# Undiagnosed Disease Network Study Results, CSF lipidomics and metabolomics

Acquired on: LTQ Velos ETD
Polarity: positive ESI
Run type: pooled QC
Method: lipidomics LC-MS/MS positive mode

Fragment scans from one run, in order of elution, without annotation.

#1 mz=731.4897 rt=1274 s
mz | Abund
663.416 | 100
184.010 | 17
713.613 | 10
723.206 | 4
607.213 | 3
671.638 | 3
673.788 | 3
453.378 | 3
714.527 | 3
633.547 | 3
704.636 | 3
701.348 | 2
712.580 | 2
670.742 | 2
696.506 | 2
664.337 | 2
702.454 | 2
542.257 | 1
695.019 | 1
700.355 | 1
673.049 | 1

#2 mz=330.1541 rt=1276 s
mz | Abund
330.155 | 100
186.058 | 20
145.104 | 12
258.098 | 2

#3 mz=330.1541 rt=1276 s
mz | Abund
186.101 | 100
311.311 | 79
145.086 | 67
143.030 | 38
312.207 | 31
268.274 | 29
207.071 | 27
258.090 | 26
256.217 | 22
144.036 | 18
237.239 | 18
313.260 | 17
272.023 | 10
175.024 | 8
115.046 | 8
197.975 | 8
160.977 | 7
277.207 | 7
262.083 | 7
213.236 | 7
121.082 | 7
255.322 | 6
201.229 | 6
156.913 | 6
182.181 | 5
130.018 | 5
227.215 | 5
170.005 | 5

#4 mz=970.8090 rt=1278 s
mz | Abund
670.663 | 100
614.275 | 46
670.340 | 28
558.212 | 18
671.667 | 17
482.506 | 12
370.189 | 11
369.183 | 10
615.279 | 10
314.126 | 8
671.341 | 7
669.655 | 5
182.032 | 4
559.216 | 3
614.595 | 3
313.120 | 3
914.750 | 2
970.813 | 2
483.510 | 1
371.193 | 1
481.500 | 1
284.116 | 1

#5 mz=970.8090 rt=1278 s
mz | Abund
670.663 | 100
670.020 | 34
914.772 | 22
614.328 | 8
913.945 | 5

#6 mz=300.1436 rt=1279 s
mz | Abund
283.150 | 100
282.253 | 92
129.140 | 10
200.101 | 10
242.121 | 7
283.806 | 6
270.263 | 4
240.210 | 3
165.023 | 2

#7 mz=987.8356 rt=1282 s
mz | Abund
970.793 | 100
687.663 | 15
702.727 | 11
929.647 | 10
930.555 | 8
952.593 | 6
860.651 | 5
951.552 | 5
858.672 | 5
768.688 | 5
769.669 | 5
871.557 | 4
927.775 | 4
928.697 | 4
869.777 | 3
969.593 | 3
950.016 | 3
859.825 | 2
949.153 | 2
742.697 | 2
924.702 | 2
902.689 | 2
686.749 | 2
971.851 | 2
793.798 | 2
851.721 | 2
844.813 | 2
872.612 | 2

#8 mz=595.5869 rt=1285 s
mz | Abund
537.514 | 100
577.588 | 12
559.518 | 4
558.532 | 3
578.704 | 3
586.762 | 3
385.378 | 2
282.260 | 2
296.344 | 2
535.510 | 2
309.243 | 2
457.431 | 1
310.286 | 1
536.421 | 1
538.327 | 1
587.447 | 1

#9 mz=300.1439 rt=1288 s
mz | Abund
283.303 | 100
191.187 | 16
155.187 | 13
151.127 | 12
230.260 | 12
240.169 | 10
253.896 | 9
266.320 | 8
272.252 | 8
225.281 | 8
265.304 | 7
215.030 | 6
153.177 | 6
258.949 | 5
226.275 | 4
106.073 | 4
75.968 | 4
189.119 | 3

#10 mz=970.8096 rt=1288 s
mz | Abund
670.662 | 100
614.275 | 48
670.339 | 28
558.212 | 19
669.657 | 16
482.506 | 12
370.189 | 11
369.182 | 10
314.126 | 9
615.281 | 5
184.073 | 5
182.032 | 4
671.339 | 3
481.500 | 3
614.596 | 3
313.119 | 3
914.750 | 2
559.214 | 2
970.813 | 1
147.116 | 1

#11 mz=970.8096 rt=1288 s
mz | Abund
670.609 | 100
669.864 | 28
914.708 | 22
614.277 | 9
671.273 | 4
913.769 | 4

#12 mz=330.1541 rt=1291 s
mz | Abund
186.019 | 100
312.250 | 59
270.255 | 46
268.271 | 42
311.288 | 36
145.149 | 31
207.048 | 17
258.095 | 16
238.146 | 15
256.233 | 14
272.333 | 13
313.133 | 13
237.003 | 8
321.199 | 8
208.152 | 6
287.274 | 6
255.289 | 5
73.065 | 5
79.078 | 4
187.171 | 4
271.150 | 4
215.085 | 4
239.063 | 3
167.139 | 3
183.046 | 3
273.222 | 3
131.019 | 3
259.973 | 3

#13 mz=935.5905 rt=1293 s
mz | Abund
635.443 | 100
613.269 | 52
669.331 | 26
369.183 | 26
557.207 | 26
447.287 | 18
313.120 | 18
181.026 | 8
579.381 | 3
283.109 | 3
245.094 | 2
636.454 | 2
501.145 | 1
147.117 | 1
879.530 | 1

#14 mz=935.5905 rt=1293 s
mz | Abund
635.399 | 100
879.481 | 26
669.276 | 24
613.231 | 9
636.091 | 2

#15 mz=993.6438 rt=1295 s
mz | Abund
935.570 | 100
975.722 | 58
934.682 | 57
877.640 | 42
936.586 | 39
819.613 | 37
976.668 | 26
933.556 | 21
974.637 | 14
795.570 | 13
956.752 | 13
957.646 | 12
830.733 | 9
954.582 | 9
932.548 | 8
875.659 | 8
768.716 | 7
970.670 | 7
958.712 | 7
971.794 | 7
908.578 | 7
794.660 | 7
963.252 | 7
876.804 | 7
915.869 | 7
817.871 | 6
955.449 | 6
878.516 | 6

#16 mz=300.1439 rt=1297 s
mz | Abund
283.153 | 100
282.191 | 62
258.149 | 34
272.185 | 22
225.069 | 22
254.094 | 22
106.057 | 20
264.202 | 17
239.925 | 15
177.213 | 14
244.808 | 13
168.120 | 10
228.006 | 7
183.082 | 6
237.107 | 5
109.141 | 5

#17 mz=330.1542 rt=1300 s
mz | Abund
186.065 | 100
270.191 | 76
312.233 | 66
268.270 | 58
145.040 | 38
207.213 | 37
311.290 | 26
313.096 | 17
258.135 | 16
130.160 | 13
135.094 | 11
187.109 | 9
288.069 | 9
157.099 | 9
214.178 | 8
196.062 | 8
161.085 | 7
294.015 | 7
272.051 | 7
212.250 | 7
254.144 | 6
271.073 | 6
238.108 | 5
142.951 | 5
144.045 | 5
241.218 | 5
239.850 | 4
98.012 | 4

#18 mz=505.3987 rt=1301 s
mz | Abund
496.895 | 100
505.395 | 91
487.427 | 68
447.347 | 34
469.301 | 22
488.436 | 22
252.945 | 16
386.965 | 15
385.186 | 14
449.209 | 13
463.220 | 12
392.022 | 11
438.286 | 11
383.459 | 10
407.308 | 9
266.274 | 9
445.376 | 9
461.300 | 9
295.299 | 8
266.981 | 8
425.292 | 8
484.371 | 8
498.081 | 8
332.301 | 8
254.217 | 7
362.110 | 7
388.013 | 7
232.267 | 6

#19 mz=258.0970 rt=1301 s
mz | Abund
241.279 | 100
240.162 | 59
198.180 | 39
183.192 | 35
202.221 | 30
199.001 | 26
201.230 | 24
175.149 | 22
239.169 | 20
184.163 | 18
93.099 | 17
149.148 | 14
185.962 | 12
230.179 | 11
187.203 | 11
212.184 | 11
91.106 | 11
200.137 | 10
159.181 | 9
216.195 | 7
145.186 | 7
89.108 | 6
209.070 | 5
223.186 | 4
139.055 | 4
109.056 | 3
213.127 | 3
188.093 | 3

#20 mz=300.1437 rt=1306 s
mz | Abund
282.285 | 100
283.191 | 58
265.228 | 28
182.152 | 20
190.233 | 11
210.103 | 10
253.921 | 9
211.927 | 9
95.105 | 9
243.257 | 8
240.232 | 5
180.155 | 5
239.208 | 4
213.149 | 4
115.099 | 3
90.078 | 2

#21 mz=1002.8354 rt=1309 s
mz | Abund
702.689 | 100
402.215 | 27
245.094 | 13
246.100 | 13
189.031 | 5
401.209 | 4
701.679 | 4
190.037 | 3
302.162 | 2
241.063 | 2
242.069 | 1
403.218 | 1
301.157 | 1
702.335 | 1

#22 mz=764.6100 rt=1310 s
mz | Abund
184.056 | 100
185.039 | 29
186.049 | 8
746.497 | 3
526.436 | 1

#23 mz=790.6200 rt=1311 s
mz | Abund
184.020 | 100
185.007 | 25
186.005 | 8
773.584 | 2

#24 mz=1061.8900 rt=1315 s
mz | Abund
1003.737 | 100
703.682 | 51
702.710 | 26
1002.116 | 2
702.054 | 1

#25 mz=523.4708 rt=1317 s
mz | Abund
211.140 | 100
239.210 | 96
123.112 | 26
137.075 | 22
109.070 | 17
221.173 | 13
151.196 | 12
111.100 | 11
193.125 | 10
183.228 | 7
125.056 | 6
165.176 | 6
267.277 | 5
139.180 | 3
95.115 | 2
239.832 | 2
179.177 | 2
505.351 | 2
313.341 | 2

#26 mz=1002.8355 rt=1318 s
mz | Abund
702.689 | 100
402.215 | 25
245.094 | 13
246.100 | 12
701.679 | 5
189.031 | 5
401.208 | 3
190.037 | 3
302.163 | 2
241.062 | 2
242.069 | 1
403.218 | 1

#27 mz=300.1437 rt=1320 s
mz | Abund
283.231 | 100
282.153 | 35
167.173 | 17
213.224 | 12
258.878 | 12
114.085 | 12
242.253 | 10
244.123 | 9
152.069 | 9
128.109 | 9
257.202 | 9
235.922 | 8
232.225 | 7
206.170 | 6
255.157 | 5
186.928 | 4
225.276 | 4
264.136 | 4
186.195 | 4
128.967 | 4
180.078 | 3
168.184 | 3
81.103 | 2
268.067 | 2

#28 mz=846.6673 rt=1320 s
mz | Abund
504.345 | 100
184.073 | 41
506.360 | 38
146.981 | 10
558.891 | 6
242.021 | 5
226.852 | 5
445.264 | 5
505.347 | 5
275.964 | 5
174.136 | 5
343.243 | 5
825.677 | 5
372.456 | 5
464.929 | 5
446.318 | 4
447.283 | 4
151.855 | 4
122.878 | 4
841.279 | 4
841.345 | 4
257.836 | 3

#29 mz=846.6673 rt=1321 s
mz | Abund
504.305 | 100
788.622 | 85
846.665 | 66
787.539 | 43
810.577 | 38
506.337 | 28
811.678 | 25
505.156 | 7
786.734 | 6
812.769 | 6
814.430 | 5
828.607 | 4
829.483 | 4
562.390 | 4
663.545 | 3
781.539 | 3
599.358 | 3
826.604 | 2
582.421 | 2
703.913 | 2
532.268 | 2
683.469 | 2
528.096 | 2
815.275 | 2
566.793 | 2
706.026 | 2
283.303 | 2
465.346 | 2

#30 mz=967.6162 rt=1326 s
mz | Abund
667.470 | 100
401.209 | 41
367.321 | 35
245.094 | 30
189.031 | 10
337.310 | 9
241.063 | 5
301.156 | 4
650.583 | 2
184.073 | 1
345.147 | 1
701.358 | 1

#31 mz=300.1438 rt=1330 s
mz | Abund
283.232 | 100
282.204 | 23
281.139 | 2
257.967 | 2
152.170 | 2
206.103 | 2
284.064 | 2
223.118 | 1
123.151 | 1

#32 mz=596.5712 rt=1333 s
mz | Abund
579.582 | 100
578.725 | 58
577.398 | 32
538.325 | 32
539.035 | 22
537.317 | 18
447.452 | 15
574.355 | 14
567.512 | 14
311.136 | 14
561.690 | 13
559.406 | 12
528.201 | 12
281.119 | 11
587.424 | 11
470.199 | 11
343.221 | 10
553.422 | 10
458.398 | 10
536.458 | 9
353.757 | 9
386.356 | 8
590.721 | 8
570.931 | 7
469.288 | 7
354.439 | 7
330.239 | 7
418.242 | 7

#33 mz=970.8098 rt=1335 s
mz | Abund
670.663 | 100
614.275 | 46
670.341 | 28
558.213 | 18
671.667 | 16
482.507 | 12
370.189 | 11
369.183 | 10
615.280 | 9
314.126 | 8
671.341 | 7
669.656 | 6
182.032 | 4
559.216 | 3
614.595 | 3
313.120 | 3
914.750 | 2
970.813 | 2
481.501 | 1
371.193 | 1
284.116 | 1
483.511 | 1

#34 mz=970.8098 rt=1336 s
mz | Abund
670.681 | 100
669.991 | 33
914.781 | 21
614.304 | 9
913.926 | 5

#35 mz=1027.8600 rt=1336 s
mz | Abund
669.666 | 100
670.335 | 97
670.653 | 90
558.184 | 74
1007.766 | 68
454.484 | 63
615.823 | 62
454.814 | 62
388.025 | 59
391.106 | 58
348.295 | 55
628.257 | 54

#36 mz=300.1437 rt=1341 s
mz | Abund
283.257 | 100
282.243 | 21
256.141 | 12
254.269 | 7
255.150 | 7
264.201 | 7
106.089 | 6
188.178 | 5
265.143 | 5
243.944 | 5
167.955 | 5
187.160 | 4
211.136 | 4
212.149 | 3
229.060 | 3
258.236 | 3
200.174 | 2
95.087 | 2
261.044 | 1

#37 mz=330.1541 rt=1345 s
mz | Abund
186.025 | 100
270.270 | 52
311.300 | 49
312.310 | 46
207.223 | 25
145.089 | 23
313.209 | 19
258.117 | 13
254.130 | 10
237.274 | 9
187.037 | 8
130.172 | 8
255.267 | 8
271.256 | 6
256.211 | 6
245.253 | 6
293.967 | 6
238.250 | 6
261.902 | 5
227.256 | 4
298.078 | 4
273.050 | 4
144.082 | 4
143.134 | 4
171.183 | 3
163.204 | 3
81.053 | 3
230.085 | 3

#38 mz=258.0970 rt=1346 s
mz | Abund
240.219 | 100
241.135 | 42
198.172 | 36
200.982 | 25
200.024 | 22
171.212 | 13
159.132 | 11
138.063 | 10
226.118 | 8
167.961 | 8
172.942 | 7
245.720 | 7
186.184 | 7
147.125 | 6
145.118 | 6
156.118 | 6
172.223 | 6
220.130 | 6
191.159 | 5
227.134 | 5
103.089 | 5
217.109 | 4
67.016 | 4
121.045 | 4
197.207 | 3
215.194 | 3
239.235 | 3
228.999 | 3

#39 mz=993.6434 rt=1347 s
mz | Abund
635.443 | 100
613.268 | 39
669.330 | 37
636.447 | 16
557.206 | 12
369.182 | 12
935.594 | 7
670.336 | 6
614.275 | 6
447.288 | 5
313.119 | 5
879.535 | 3
579.386 | 3
936.590 | 2
283.108 | 2
302.043 | 1
558.215 | 1
741.284 | 1
915.655 | 1
889.584 | 1
569.389 | 1
588.078 | 1
248.930 | 1
405.210 | 1
539.627 | 1
616.441 | 1

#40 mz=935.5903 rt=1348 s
mz | Abund
635.443 | 100
613.269 | 52
669.331 | 27
557.207 | 26
369.182 | 25
447.287 | 18
313.120 | 18
181.026 | 8
636.449 | 5
579.381 | 3
283.109 | 3
614.275 | 2
245.094 | 2
670.338 | 2
147.117 | 1
501.144 | 1
879.531 | 1
339.173 | 1

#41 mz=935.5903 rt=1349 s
mz | Abund
635.468 | 100
879.520 | 24
669.323 | 23
613.271 | 9

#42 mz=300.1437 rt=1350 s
mz | Abund
283.340 | 100
282.254 | 27
242.157 | 13
292.128 | 13
228.973 | 9
106.096 | 9
110.058 | 8
258.251 | 6
195.127 | 6
237.261 | 6
275.031 | 6
239.880 | 6
179.972 | 3

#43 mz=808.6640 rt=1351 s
mz | Abund
184.073 | 100
625.573 | 31
185.077 | 26
186.078 | 24
262.253 | 22
790.464 | 21
808.664 | 16
749.567 | 10
791.465 | 9
264.269 | 7
443.863 | 5
344.300 | 5
170.926 | 4
569.207 | 4
624.571 | 4
417.257 | 4
700.411 | 4
465.749 | 4
355.751 | 4
327.102 | 4
110.049 | 4
729.172 | 4
233.863 | 4
450.891 | 4
417.372 | 4
144.083 | 3

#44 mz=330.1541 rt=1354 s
mz | Abund
186.037 | 100
270.238 | 74
312.295 | 55
311.243 | 39
207.097 | 30
269.262 | 27
145.089 | 27
313.085 | 16
272.319 | 13
238.291 | 12
143.112 | 9
258.035 | 8
321.960 | 7
267.196 | 7
289.030 | 6
79.009 | 6
130.098 | 6
185.071 | 6
144.099 | 5
73.085 | 5
212.014 | 5
307.950 | 5
273.342 | 5
220.056 | 5
296.193 | 5
255.314 | 5
82.948 | 4
294.277 | 4

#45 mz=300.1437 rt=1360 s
mz | Abund
282.247 | 100
283.198 | 75
240.145 | 29
110.106 | 16
285.289 | 15
168.125 | 14
237.087 | 10
133.169 | 10
56.922 | 9
151.113 | 9
244.098 | 8
182.118 | 7
281.324 | 6
264.315 | 5
206.094 | 5
219.223 | 3

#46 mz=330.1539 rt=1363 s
mz | Abund
330.151 | 100
186.016 | 39
311.244 | 19
312.303 | 18
270.254 | 17
268.214 | 15
313.256 | 11
258.082 | 9
207.185 | 5
256.168 | 5
272.084 | 5
269.179 | 4
237.221 | 4
294.184 | 3
295.362 | 3
262.229 | 3
171.141 | 2
130.121 | 2
143.170 | 2
273.031 | 2
219.256 | 2
200.968 | 2
149.078 | 2
288.231 | 2
200.093 | 2
187.098 | 2
202.096 | 1
115.107 | 1

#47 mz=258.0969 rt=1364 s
mz | Abund
240.130 | 100
241.240 | 57
198.034 | 33
199.030 | 27
229.031 | 21
186.090 | 16
212.246 | 16
191.081 | 16
201.921 | 15
185.096 | 15
239.228 | 14
221.235 | 14
216.157 | 14
216.963 | 11
71.963 | 11
223.099 | 10
190.116 | 10
211.215 | 9
173.006 | 9
215.218 | 8
106.115 | 7
107.083 | 7
147.118 | 6
222.087 | 6
168.179 | 5
97.121 | 5
154.096 | 4
227.093 | 3

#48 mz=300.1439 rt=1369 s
mz | Abund
283.324 | 100
282.347 | 77
243.226 | 13
240.227 | 12
168.059 | 11
259.182 | 7
225.189 | 5
245.167 | 5
254.183 | 5
97.000 | 4
193.117 | 3
268.032 | 3
270.330 | 3
215.115 | 2
241.014 | 2
90.077 | 2
92.085 | 2
140.963 | 2

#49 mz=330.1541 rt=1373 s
mz | Abund
330.155 | 100
186.058 | 22
145.104 | 13
258.098 | 3

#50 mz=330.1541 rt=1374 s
mz | Abund
186.083 | 100
312.216 | 66
268.332 | 49
145.105 | 34
270.291 | 33
272.169 | 23
258.121 | 21
313.173 | 20
207.073 | 19
311.211 | 19
256.231 | 12
255.295 | 12
282.308 | 8
287.967 | 7
261.177 | 7
149.133 | 7
213.202 | 5
254.014 | 5
130.141 | 5
238.287 | 5
316.118 | 4
230.238 | 4
252.970 | 4
295.012 | 4
172.086 | 4
179.084 | 3
262.107 | 3
211.134 | 3

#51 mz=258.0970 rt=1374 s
mz | Abund
239.963 | 100
241.184 | 84
198.154 | 52
183.235 | 45
199.005 | 21
229.092 | 21
186.188 | 15
200.036 | 15
187.239 | 14
104.110 | 13
190.055 | 13
230.089 | 13
164.173 | 13
126.123 | 11
90.094 | 11
241.996 | 11
146.028 | 10
214.128 | 8
136.146 | 8
157.996 | 8
132.083 | 8
106.050 | 7
72.033 | 7
201.167 | 6
173.197 | 6
155.117 | 6
168.075 | 6
67.005 | 5
